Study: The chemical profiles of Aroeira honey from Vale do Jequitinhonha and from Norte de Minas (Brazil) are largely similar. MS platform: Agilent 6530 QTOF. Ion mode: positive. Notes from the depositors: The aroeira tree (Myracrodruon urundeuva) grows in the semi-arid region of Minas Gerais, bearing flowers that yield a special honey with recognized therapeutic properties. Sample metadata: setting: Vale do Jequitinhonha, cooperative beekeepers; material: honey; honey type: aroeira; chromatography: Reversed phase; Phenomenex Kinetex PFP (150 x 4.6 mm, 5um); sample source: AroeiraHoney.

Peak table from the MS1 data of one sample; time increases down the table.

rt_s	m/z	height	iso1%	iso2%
692	309.201	1.2e3	-	-
692	392.183	1.2e3	-	-
692	381.189	1.1e3	-	-
692	336.119	2.1e3	-	-
692	331.110	1.9e3	-	-
692	297.129	1.7e3	-	-
692	279.086	1.7e3	-	-
692	263.155	1.5e3	-	-
692	455.181	1.4e3	-	-
692	240.138	1.4e3	-	-
692	339.228	1.2e3	-	-
692	288.149	1.1e3	-	-
693	153.020	3.0e3	-	-
693	135.078	2.7e3	-	-
693	505.206	2.0e3	-	-
693	259.119	1.6e3	-	-
693	389.184	1.4e3	-	-
693	433.142	1.2e3	-	-
693	389.108	1.1e3	-	-
693	647.228	1.1e3	-	-
693	132.078	1.1e3	-	-
693	421.169	4.7e3	41	37
693	193.069	4.7e3	-	-
693	603.267	4.5e3	29	-
693	255.056	4.5e3	-	-
693	625.249	4.4e3	36	-
693	387.189	4.4e3	-	-
693	431.134	4.0e3	37	-
693	249.040	3.8e3	-	-
693	325.035	2.4e3	-	-
693	157.119	2.4e3	-	-
693	459.128	2.2e3	-	-
693	309.085	1.9e3	-	-
693	308.089	1.5e3	-	-
693	271.113	1.4e3	-	-
693	481.109	1.3e3	-	-
693	393.185	1.3e3	-	-
693	441.298	1.3e3	-	-
693	641.213	1.2e3	-	-
693	231.049	1.2e3	-	-
